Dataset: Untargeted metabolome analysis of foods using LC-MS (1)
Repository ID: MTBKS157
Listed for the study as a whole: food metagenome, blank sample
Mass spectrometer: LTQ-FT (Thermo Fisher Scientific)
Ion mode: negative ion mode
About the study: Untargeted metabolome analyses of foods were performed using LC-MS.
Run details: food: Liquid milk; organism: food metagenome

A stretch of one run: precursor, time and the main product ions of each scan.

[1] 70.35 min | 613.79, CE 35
#m/e,relative abundance
348.0243,54.1
407.1406,35.5
516.4426,46.8
538.5184,51.1
567.6793,83.9
569.3754,38.1
577.4883,95.5
594.1465,55.7
595.2125,70.2
596.1757,100.0

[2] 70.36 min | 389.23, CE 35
#m/e,relative abundance
261.1337,11.8
289.1276,15.5
339.3285,12.1
343.1113,59.2
351.2148,13.1
353.4196,17.6
354.2318,12.9
371.2316,100.0
372.2531,18.1
373.3935,14.5

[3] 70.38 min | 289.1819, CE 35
#m/e,relative abundance
271.1845,100.0

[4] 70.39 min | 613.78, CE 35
#m/e,relative abundance
491.4431,55.4
519.9285,47.9
542.5620,17.1
566.9796,48.8
568.9434,17.6
570.0311,25.5
577.1710,100.0
582.6055,17.8
593.3037,22.7
596.4157,42.1

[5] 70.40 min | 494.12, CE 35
#m/e,relative abundance
398.2069,7.6
420.1690,7.4
447.4848,9.2
448.2483,9.7
449.4431,5.0
450.2701,11.1
455.4746,32.3
456.2729,72.6
457.3027,65.8
458.2957,100.0

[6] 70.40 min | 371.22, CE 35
#m/e,relative abundance
274.9414,3.1
325.1171,13.7
327.2983,12.3
328.0145,3.0
335.3742,6.0
353.2552,100.0
355.3617,3.5
363.0614,3.5

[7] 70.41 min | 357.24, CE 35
#m/e,relative abundance
243.3042,3.3
285.2150,6.4
311.2037,6.0
323.1209,9.3
339.2661,100.0
341.3312,13.3

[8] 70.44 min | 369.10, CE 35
#m/e,relative abundance
323.2113,100.0
333.2555,8.1
350.3557,5.2
351.2109,22.9

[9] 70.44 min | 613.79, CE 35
#m/e,relative abundance
271.0011,19.2
281.0073,20.7
303.1027,14.3
355.3826,36.5
421.3723,45.9
529.0667,14.9
540.1758,17.1
553.3275,22.2
577.2818,22.4
595.5817,100.0

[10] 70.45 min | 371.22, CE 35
#m/e,relative abundance
187.1472,3.0
309.2852,4.5
325.1328,7.8
327.2487,4.1
335.3217,6.5
353.3040,100.0
355.2274,4.0

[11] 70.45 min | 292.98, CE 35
#m/e,relative abundance
202.9831,5.8
235.0948,6.7
243.0875,23.7
248.9921,29.4
251.1212,5.5
258.0911,5.2
264.0746,7.6
265.1916,6.8
274.2352,42.0
275.1919,100.0

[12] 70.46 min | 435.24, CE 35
#m/e,relative abundance
335.3510,6.0
353.2994,6.6
371.4286,6.1
389.2532,11.6
391.2199,5.1
399.4000,23.5
400.2628,100.0
416.9832,19.1
420.2690,4.5

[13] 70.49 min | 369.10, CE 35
#m/e,relative abundance
323.1960,100.0
325.3247,5.6
350.2304,3.9
351.2227,22.3

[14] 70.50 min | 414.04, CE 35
#m/e,relative abundance
334.2494,3.1
378.1390,100.0
396.0955,3.0

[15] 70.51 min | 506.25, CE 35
#m/e,relative abundance
237.8950,4.2
242.0877,55.6
446.3029,100.0
460.2866,24.2
462.9162,5.0
468.3612,18.9
470.2566,57.2
471.2560,9.3
487.7242,5.0
497.0808,7.5

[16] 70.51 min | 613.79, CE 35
#m/e,relative abundance
315.9979,32.7
433.4340,48.7
466.9233,40.5
553.6663,40.2
565.8214,100.0
569.4540,28.3
578.2460,78.0
579.7902,38.7
595.3061,74.2
596.5105,31.6

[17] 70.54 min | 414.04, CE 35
#m/e,relative abundance
378.1775,100.0
396.1674,5.2

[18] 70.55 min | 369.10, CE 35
#m/e,relative abundance
315.2766,3.6
323.1046,100.0
325.3936,4.7
333.0929,4.8
351.2782,27.1

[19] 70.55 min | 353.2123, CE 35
#m/e,relative abundance
259.1780,6.4
309.2599,9.5
315.9642,3.4
317.0676,8.8
318.1415,3.8
335.2820,100.0
337.3849,13.1

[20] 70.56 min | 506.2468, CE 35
#m/e,relative abundance
223.9869,3.0
242.1521,53.5
272.1874,4.0
347.1936,4.7
446.1742,100.0
460.2131,29.3
468.3057,17.3
469.1839,5.7
470.2062,80.8
471.2343,11.7

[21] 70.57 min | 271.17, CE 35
#m/e,relative abundance
92.9608,4.3
211.2040,7.8
225.2248,9.8
227.2105,100.0
235.1617,8.5
253.2188,71.9
255.1631,39.6

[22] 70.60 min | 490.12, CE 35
#m/e,relative abundance
454.1733,100.0

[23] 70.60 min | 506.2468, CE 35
#m/e,relative abundance
242.1588,41.1
346.1423,3.1
446.2782,100.0
460.4581,8.9
468.2835,13.7
470.2064,52.3

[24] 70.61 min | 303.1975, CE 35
#m/e,relative abundance
285.2285,100.0
287.0668,3.4

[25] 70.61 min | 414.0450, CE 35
#m/e,relative abundance
378.2075,100.0
395.1773,3.1

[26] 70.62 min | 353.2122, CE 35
#m/e,relative abundance
259.3006,13.4
285.1583,3.7
307.1143,4.2
316.1264,4.6
317.1776,5.8
334.6897,6.4
335.3676,100.0
337.2833,15.6

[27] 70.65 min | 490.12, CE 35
#m/e,relative abundance
443.9380,3.5
454.2007,100.0

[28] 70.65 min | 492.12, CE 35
#m/e,relative abundance
445.2835,7.8
446.0980,3.0
454.2290,31.7
455.2357,36.6
456.2739,100.0

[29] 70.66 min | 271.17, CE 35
#m/e,relative abundance
92.9928,4.1
211.2497,3.2
225.1407,11.0
227.2358,100.0
235.2178,13.7
253.2334,61.3
255.2167,37.6

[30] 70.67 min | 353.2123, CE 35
#m/e,relative abundance
257.3066,3.0
259.3048,7.0
307.1428,3.8
317.1710,10.0
335.3013,100.0
337.1906,12.8

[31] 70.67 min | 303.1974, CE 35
#m/e,relative abundance
285.2155,100.0
287.2585,3.5

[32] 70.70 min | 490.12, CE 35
#m/e,relative abundance
452.3514,5.0
454.1685,100.0

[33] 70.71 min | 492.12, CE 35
#m/e,relative abundance
454.2095,54.1
455.1582,16.9
456.2789,100.0

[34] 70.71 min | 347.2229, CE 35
#m/e,relative abundance
269.2002,8.2
285.3257,15.6
311.1629,11.9
329.2481,100.0

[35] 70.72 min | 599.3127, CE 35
#m/e,relative abundance
241.0334,82.6
284.1823,31.9
419.3250,84.6
442.8960,35.9
531.1526,56.8
553.3622,91.7
554.0119,39.6
561.2711,45.6
562.7148,100.0
581.5352,67.5

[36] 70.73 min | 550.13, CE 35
#m/e,relative abundance
201.9442,12.9
219.8738,45.2
373.2981,5.1
414.2183,4.6
454.3170,100.0
479.2886,6.6
503.6530,9.2
506.6067,4.5
514.1544,53.8
531.8626,32.7

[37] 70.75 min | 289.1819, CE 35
#m/e,relative abundance
271.2046,100.0

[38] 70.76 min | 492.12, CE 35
#m/e,relative abundance
445.4106,7.7
446.3830,3.3
454.2154,44.1
455.4040,24.6
456.2961,100.0
474.0164,4.8

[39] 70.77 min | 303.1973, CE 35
#m/e,relative abundance
285.2308,100.0

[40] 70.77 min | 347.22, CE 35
#m/e,relative abundance
269.2993,13.8
285.2148,12.3
311.1700,10.8
329.2186,100.0

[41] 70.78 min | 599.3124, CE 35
#m/e,relative abundance
240.9677,66.4
242.0346,13.6
310.9877,17.1
315.2356,100.0
368.8012,31.6
419.2947,76.7
530.8086,23.0
560.9208,17.3
564.2894,15.3
571.9008,19.5

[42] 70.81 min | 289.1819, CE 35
#m/e,relative abundance
271.1842,100.0

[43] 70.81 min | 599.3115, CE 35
#m/e,relative abundance
241.0088,100.0
315.1463,54.0
372.1321,26.5
419.3612,48.3
443.2578,23.8
522.8791,12.6
545.5257,21.0
563.2449,14.4
565.3640,18.2
581.4516,67.2

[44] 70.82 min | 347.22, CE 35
#m/e,relative abundance
269.2270,8.1
285.2580,10.4
303.1829,4.2
311.2521,15.0
329.3069,100.0

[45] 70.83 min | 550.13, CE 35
#m/e,relative abundance
201.8919,11.4
219.8790,80.6
454.2840,100.0
476.1716,5.6
496.2816,6.8
504.1964,16.0
506.2106,6.9
509.1506,6.1
512.1181,5.6
514.0989,70.1

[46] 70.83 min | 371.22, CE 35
#m/e,relative abundance
325.3615,7.4
327.0978,5.0
327.9717,4.6
335.3051,6.9
337.1223,4.2
339.1679,3.7
343.0474,3.2
353.2542,100.0
355.1837,4.3

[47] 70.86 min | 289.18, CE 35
#m/e,relative abundance
271.1740,100.0

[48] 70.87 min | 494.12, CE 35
#m/e,relative abundance
377.4099,4.9
425.3699,7.9
431.5190,4.4
455.4600,33.6
456.3510,100.0
457.3134,33.0
458.2552,72.9
475.6522,5.5
476.6665,8.5
477.7205,3.8

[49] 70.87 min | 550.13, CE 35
#m/e,relative abundance
201.8972,11.4
219.9594,78.5
364.4045,9.6
428.1718,7.2
453.6664,8.6
454.3438,100.0
478.0833,9.4
489.7766,9.2
514.1365,82.3
532.1458,8.4

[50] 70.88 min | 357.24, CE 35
#m/e,relative abundance
311.0380,9.5
313.0992,6.0
323.3905,7.7
338.3843,5.6
339.2996,100.0
340.2749,3.4
341.3001,10.0

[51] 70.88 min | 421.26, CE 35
#m/e,relative abundance
255.2336,29.7
299.1548,31.2
301.0676,25.9
357.1819,22.1
361.1294,25.6
375.0000,48.5
377.1588,20.9
385.1831,100.0
386.1453,48.1
403.2600,74.0

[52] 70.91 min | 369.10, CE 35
#m/e,relative abundance
323.2414,100.0
325.1440,4.9
351.3574,18.5

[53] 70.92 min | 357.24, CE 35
#m/e,relative abundance
311.0985,6.2
313.1328,5.6
322.0723,3.5
323.3141,8.3
334.6799,3.8
339.2758,100.0
341.2961,15.7

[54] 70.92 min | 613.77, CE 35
#m/e,relative abundance
281.9401,51.2
311.1671,41.2
486.7858,37.1
517.5659,37.3
566.8532,100.0
567.5854,50.6
570.0814,42.1
577.3872,92.0
578.5008,32.9
595.3885,47.9

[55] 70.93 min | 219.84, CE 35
#m/e,relative abundance
163.0338,4.1
173.0723,5.5
173.8919,3.1
190.9932,4.8
201.0486,24.3
201.8760,100.0

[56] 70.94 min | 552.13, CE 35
#m/e,relative abundance
203.9053,18.2
221.9355,36.7
243.9629,16.8
456.1686,100.0
491.6635,12.4
506.2903,17.8
514.0116,53.1
516.0738,66.6
528.7368,11.3
534.1331,32.6

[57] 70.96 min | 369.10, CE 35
#m/e,relative abundance
323.1299,100.0
324.3166,4.3
325.2465,6.1
350.3255,6.7
351.2294,19.3

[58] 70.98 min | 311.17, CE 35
#m/e,relative abundance
183.0426,100.0
184.0383,22.5
211.9876,7.7
225.1329,10.3
239.2197,7.8
247.2427,12.3
249.2590,10.4
252.9075,11.2
267.2037,30.8
293.0753,62.5

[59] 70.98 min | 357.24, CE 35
#m/e,relative abundance
215.0341,3.8
285.2909,3.1
297.2872,5.0
299.2795,3.2
313.2216,6.5
321.2543,3.8
323.3276,6.8
339.2611,100.0
341.3162,15.9

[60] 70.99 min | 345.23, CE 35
#m/e,relative abundance
251.2440,3.3
265.2852,5.5
283.2867,7.5
301.0434,4.8
309.2968,18.6
311.2643,11.6
327.3027,100.0
